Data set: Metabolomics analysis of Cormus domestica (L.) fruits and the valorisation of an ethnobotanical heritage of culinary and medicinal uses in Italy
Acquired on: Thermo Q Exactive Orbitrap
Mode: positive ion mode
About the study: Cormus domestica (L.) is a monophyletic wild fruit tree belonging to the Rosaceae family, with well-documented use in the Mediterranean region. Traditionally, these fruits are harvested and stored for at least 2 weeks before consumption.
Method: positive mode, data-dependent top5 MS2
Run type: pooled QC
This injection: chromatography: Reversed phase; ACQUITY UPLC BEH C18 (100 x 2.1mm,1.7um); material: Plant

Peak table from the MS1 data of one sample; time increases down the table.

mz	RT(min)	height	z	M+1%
449.2868	10.74	6.2e5	-	-
447.3439	10.76	2.3e6	-	-
347.2555	10.78	1.9e6	-	-
141.9583	10.78	1.2e6	-	-
419.3492	10.78	8.1e5	-	-
325.2110	10.79	6.6e6	-	-
293.2471	10.79	7.3e5	-	-
249.1846	10.81	6.3e6	1	18
361.2345	10.81	4.1e6	-	-
483.3803	10.81	2.6e6	-	-
384.3104	10.81	1.3e6	-	-
265.1795	10.81	1.1e6	-	-
281.2455	10.81	6.3e5	-	-
308.2945	10.82	5.9e6	-	-
357.2996	10.82	2.0e6	-	-
395.2553	10.82	1.8e6	-	-
374.3261	10.82	1.7e6	-	-
441.2520	10.82	1.7e6	-	-
447.2689	10.82	1.6e6	-	-
509.3597	10.84	2.1e6	-	-
337.2709	10.84	1.0e6	-	-
377.3023	10.84	8.7e5	-	-
473.3959	10.84	5.8e5	-	-
228.1955	10.85	5.8e6	-	-
250.1774	10.85	4.2e6	-	-
409.3115	10.85	2.3e6	-	-
236.1617	10.85	6.1e5	-	-
203.0424	10.85	5.7e5	-	-
104.1068	10.86	4.4e6	-	-
573.1464	10.86	2.2e6	-	-
475.4117	10.86	1.3e6	-	-
568.1910	10.86	1.2e6	1	52
145.0493	10.88	2.5e6	-	-
141.9583	10.88	1.1e6	-	-
503.4065	10.88	7.3e5	-	-
296.2946	10.89	6.6e6	1	19
406.3286	10.89	1.6e6	-	-
305.2449	10.89	1.3e6	-	-
377.2115	10.89	9.9e5	-	-
323.2554	10.90	1.8e6	-	-
149.0069	10.90	6.0e5	-	-
408.3080	10.92	5.0e6	-	-
141.9582	10.93	1.2e6	-	-
418.3731	10.94	7.7e5	-	-
349.2710	10.96	1.8e6	-	-
429.2761	10.97	1.3e6	-	-
491.4069	10.97	7.9e5	1	32
515.3912	10.98	1.2e6	-	-
471.3652	10.98	1.2e6	-	-
408.3468	10.98	9.1e5	-	-
436.3781	10.98	6.4e5	-	-
145.0493	11.00	2.3e6	-	-
508.5812	11.00	1.6e6	1	45
383.3129	11.00	1.1e6	-	-
427.3388	11.00	9.8e5	-	-
327.1775	11.00	5.9e5	-	-
149.0057	11.00	5.9e5	-	-
353.2360	11.02	2.3e6	-	-
279.1589	11.04	5.2e6	1	23
475.2361	11.04	5.2e6	1	31
422.3260	11.04	2.0e6	-	-
499.2027	11.04	1.9e6	-	-
121.0283	11.04	1.8e6	-	-
71.0856	11.04	1.3e6	-	-
593.3292	11.04	8.1e5	-	-
455.2675	11.05	5.8e6	1	25
259.1902	11.05	3.8e6	-	-
273.2058	11.05	1.4e6	-	-
101.0596	11.05	1.3e6	-	-
175.0964	11.05	1.1e6	-	-
71.0845	11.05	7.5e5	-	-
409.2710	11.06	6.8e6	1	21
430.3886	11.06	3.3e6	1	29
432.3679	11.06	3.0e6	-	-
143.0701	11.06	1.6e6	-	-
402.3579	11.06	1.5e6	-	-
649.4648	11.09	4.5e6	-	-
391.2277	11.09	6.4e5	-	-
561.4123	11.10	5.2e6	-	-
517.3861	11.10	4.9e6	-	-
536.6124	11.10	1.9e6	-	-
338.3415	11.10	1.2e6	-	-
548.6123	11.10	8.0e5	-	-
407.3130	11.11	6.4e5	-	-
141.9584	11.18	1.2e6	-	-
324.3258	11.19	4.8e6	-	-
346.3078	11.19	3.4e6	-	-
145.0494	11.21	2.3e6	-	-
149.0061	11.22	6.9e5	-	-
350.3414	11.25	1.5e6	-	-
312.3258	11.26	2.0e6	-	-
457.2710	11.26	1.7e6	1	26
334.3077	11.26	1.7e6	-	-
478.3886	11.27	1.9e6	1	31
859.6047	11.27	6.0e5	-	-
116.9814	11.27	5.8e5	-	-
464.3729	11.29	1.6e6	1	33
172.9877	11.29	7.4e5	-	-
831.5742	11.29	6.5e5	1	53
811.6050	11.29	6.1e5	1	53
149.0181	11.30	6.0e5	-	-
579.4226	11.31	1.9e6	-	-
376.2972	11.31	1.4e6	-	-
203.0427	11.31	6.6e5	-	-
492.4041	11.31	5.7e5	-	-
441.3722	11.33	3.1e6	-	-
149.0230	11.33	2.1e6	-	-
433.3303	11.34	8.2e5	-	-
455.3126	11.35	3.4e6	1	33
297.2787	11.35	7.7e5	-	-
431.3490	11.35	7.4e5	-	-
485.3597	11.42	9.2e5	-	-
145.0493	11.43	1.9e6	-	-
465.3336	11.50	2.7e6	-	-
444.4043	11.50	2.2e6	-	-
472.4356	11.50	1.6e6	-	-
352.3571	11.51	2.4e6	-	-
374.3389	11.51	2.3e6	-	-
407.3491	11.51	1.8e6	-	-
149.0061	11.52	7.9e5	-	-
205.0569	11.54	1.2e6	-	-
469.3284	11.55	3.5e6	1	28
447.3442	11.55	3.3e6	1	24
433.3647	11.55	2.2e6	-	-
149.0230	11.55	1.5e6	-	-
141.9583	11.55	1.0e6	-	-
394.3462	11.58	2.9e6	-	-
441.3331	11.60	1.8e6	-	-
149.0180	11.60	6.3e5	-	-
141.9583	11.62	8.8e5	-	-
145.0493	11.63	1.7e6	-	-
203.0437	11.63	6.7e5	-	-
149.0070	11.64	8.4e5	-	-
186.0452	11.67	7.7e5	-	-
141.9584	11.68	9.9e5	-	-
145.0493	11.72	1.6e6	-	-
206.0714	11.72	1.4e6	-	-
469.3282	11.73	1.7e6	-	-
225.0342	11.73	1.6e6	-	-
610.1839	11.75	5.4e6	1	49
203.0429	11.77	6.6e5	-	-
599.4275	11.79	6.7e6	-	-
659.5218	11.79	8.2e5	-	-
691.5478	11.80	6.1e5	-	-
255.1199	11.80	5.8e5	-	-
187.0575	11.81	1.1e6	-	-
145.0493	11.84	1.6e6	-	-
657.5056	11.87	1.3e6	1	40
149.0182	11.87	7.9e5	-	-
116.9902	11.87	6.2e5	-	-
203.0614	11.88	6.1e5	-	-
225.1094	11.92	1.7e6	-	-
684.2023	11.95	2.3e6	1	63
149.0230	11.96	1.7e6	-	-
120.1017	11.96	9.0e5	-	-
585.3547	12.03	5.8e6	1	33
939.6887	12.03	7.1e5	-	-
592.4567	12.04	4.5e6	1	39
620.4880	12.04	2.6e6	-	-
631.3509	12.04	1.9e6	-	-
305.1383	12.04	1.8e6	-	-
193.0130	12.04	1.2e6	-	-
959.6574	12.04	1.1e6	-	-
325.2030	12.04	9.6e5	-	-
663.4529	12.05	5.9e6	1	40
492.4407	12.05	2.9e6	-	-
722.5266	12.07	5.3e6	1	51
513.3701	12.07	3.2e6	1	29
736.5422	12.07	2.1e6	-	-
304.2997	12.08	2.2e6	-	-
242.2839	12.08	1.7e6	-	-
216.9224	12.08	1.1e6	-	-
149.0059	12.08	9.7e5	-	-
203.0428	12.08	6.9e5	-	-
217.1043	12.09	2.0e6	-	-
877.7247	12.10	3.0e6	1	60
893.6982	12.10	6.3e5	-	-
463.4480	12.13	1.2e6	-	-
141.9584	12.13	9.7e5	-	-
145.0493	12.14	1.7e6	-	-
659.5215	12.14	6.7e5	-	-
149.0182	12.16	7.8e5	-	-
172.9876	12.16	6.6e5	-	-
162.9915	12.18	1.1e6	-	-
231.0473	12.18	7.7e5	-	-
780.5509	12.20	1.6e6	-	-
758.5690	12.20	1.4e6	-	-
242.9253	12.20	6.2e5	-	-
241.1407	12.25	1.2e6	-	-
245.1146	12.28	7.5e5	-	-
516.8503	12.28	6.0e5	-	-
149.0063	12.29	8.9e5	-	-
702.8630	12.30	6.7e5	-	-
919.7142	12.32	1.3e6	1	62
903.7403	12.33	6.0e6	1	64
305.1570	12.33	7.8e5	-	-
135.0025	12.33	7.2e5	-	-
340.9316	12.33	5.9e5	-	-
141.9582	12.34	7.6e5	-	-
116.9817	12.34	6.8e5	-	-
